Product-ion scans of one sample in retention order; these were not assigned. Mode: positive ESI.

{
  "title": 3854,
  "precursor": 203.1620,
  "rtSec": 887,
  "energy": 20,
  "peaks": [[70.0681, 100], [71.0631, 40], [88.0904, 29], [116.0746, 49], [158.1332, 24]]
}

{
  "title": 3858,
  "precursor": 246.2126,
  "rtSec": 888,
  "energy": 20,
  "peaks": [[88.0792, 26], [246.2108, 100]]
}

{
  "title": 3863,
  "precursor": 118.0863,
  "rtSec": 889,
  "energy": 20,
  "peaks": [[118.0896, 100]]
}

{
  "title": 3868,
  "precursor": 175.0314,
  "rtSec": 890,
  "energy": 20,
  "peaks": [[84.0840, 100], [130.0907, 51]]
}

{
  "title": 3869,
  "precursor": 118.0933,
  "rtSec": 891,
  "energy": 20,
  "peaks": [[118.0908, 100]]
}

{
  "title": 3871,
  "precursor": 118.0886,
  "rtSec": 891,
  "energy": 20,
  "peaks": [[118.0902, 100]]
}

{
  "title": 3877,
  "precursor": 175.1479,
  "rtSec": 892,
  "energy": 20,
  "peaks": [[84.0838, 100], [130.0912, 22], [175.1485, 27]]
}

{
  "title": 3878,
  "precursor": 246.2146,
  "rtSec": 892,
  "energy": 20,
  "peaks": [[88.0779, 19], [246.2120, 100]]
}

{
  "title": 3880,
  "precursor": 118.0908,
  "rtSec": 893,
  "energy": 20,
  "peaks": [[118.0900, 100]]
}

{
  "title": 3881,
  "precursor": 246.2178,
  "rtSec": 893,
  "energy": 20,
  "peaks": [[246.2127, 100]]
}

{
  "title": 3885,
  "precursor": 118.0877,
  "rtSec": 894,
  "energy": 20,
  "peaks": [[118.0898, 100]]
}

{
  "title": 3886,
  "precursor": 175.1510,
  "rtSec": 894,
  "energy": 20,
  "peaks": [[84.0844, 100], [175.1481, 25]]
}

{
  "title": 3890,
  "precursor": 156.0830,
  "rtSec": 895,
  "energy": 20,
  "peaks": [[83.0634, 16], [93.0479, 18], [98.9792, 14], [110.0748, 100], [156.0809, 20]]
}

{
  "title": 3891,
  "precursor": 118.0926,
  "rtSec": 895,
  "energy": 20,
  "peaks": [[118.0903, 100]]
}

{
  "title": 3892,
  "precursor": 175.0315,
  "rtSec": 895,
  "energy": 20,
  "peaks": [[84.0841, 100]]
}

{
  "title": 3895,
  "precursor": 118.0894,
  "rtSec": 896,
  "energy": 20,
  "peaks": [[118.0899, 100]]
}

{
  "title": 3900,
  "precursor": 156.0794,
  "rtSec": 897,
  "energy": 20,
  "peaks": [[82.0557, 15], [83.0631, 26], [93.0483, 18], [98.9786, 15], [110.0751, 100], [156.0803, 15]]
}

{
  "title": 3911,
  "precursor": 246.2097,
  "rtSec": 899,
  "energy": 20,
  "peaks": [[88.0787, 21], [246.2112, 100]]
}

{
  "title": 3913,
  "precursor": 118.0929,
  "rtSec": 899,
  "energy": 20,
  "peaks": [[118.0908, 100]]
}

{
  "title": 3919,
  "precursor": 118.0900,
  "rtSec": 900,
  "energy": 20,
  "peaks": [[118.0905, 100]]
}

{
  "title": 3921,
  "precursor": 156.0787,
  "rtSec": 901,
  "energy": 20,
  "peaks": [[82.0561, 12], [83.0637, 22], [98.9788, 16], [110.0752, 100], [156.0808, 12]]
}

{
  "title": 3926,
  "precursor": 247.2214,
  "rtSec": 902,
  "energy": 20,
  "peaks": [[88.0793, 100]]
}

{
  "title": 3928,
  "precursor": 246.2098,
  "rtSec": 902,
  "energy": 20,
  "peaks": [[88.0791, 24], [246.2111, 100]]
}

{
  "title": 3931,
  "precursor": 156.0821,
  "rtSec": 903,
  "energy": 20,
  "peaks": [[83.0631, 19], [98.9787, 12], [110.0749, 100]]
}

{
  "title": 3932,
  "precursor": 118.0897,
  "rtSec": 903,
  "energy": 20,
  "peaks": [[118.0900, 100]]
}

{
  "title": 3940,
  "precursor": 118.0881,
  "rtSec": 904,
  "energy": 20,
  "peaks": [[118.0900, 100]]
}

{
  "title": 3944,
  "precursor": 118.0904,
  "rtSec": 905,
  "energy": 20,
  "peaks": [[118.0903, 100]]
}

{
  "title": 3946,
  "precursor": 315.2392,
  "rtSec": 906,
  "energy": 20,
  "peaks": [[315.2364, 100]]
}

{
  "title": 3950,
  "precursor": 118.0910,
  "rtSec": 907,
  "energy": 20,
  "peaks": [[118.0906, 100]]
}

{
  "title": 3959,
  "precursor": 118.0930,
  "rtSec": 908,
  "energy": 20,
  "peaks": [[118.0904, 100]]
}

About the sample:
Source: Homo sapiens
Mass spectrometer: Bruker Impact II QqTOF
Sample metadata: material: serum; clinical group: decompensated NAFLD-related cirrhosis; method: HILIC; SeQuant ZIC-pHILIC Column; Bruker Impact II QqTOF; chromatography: HILIC; SeQuant ZIC-pHILIC Column
Data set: Cirrhosis-related metabolomics study
Repository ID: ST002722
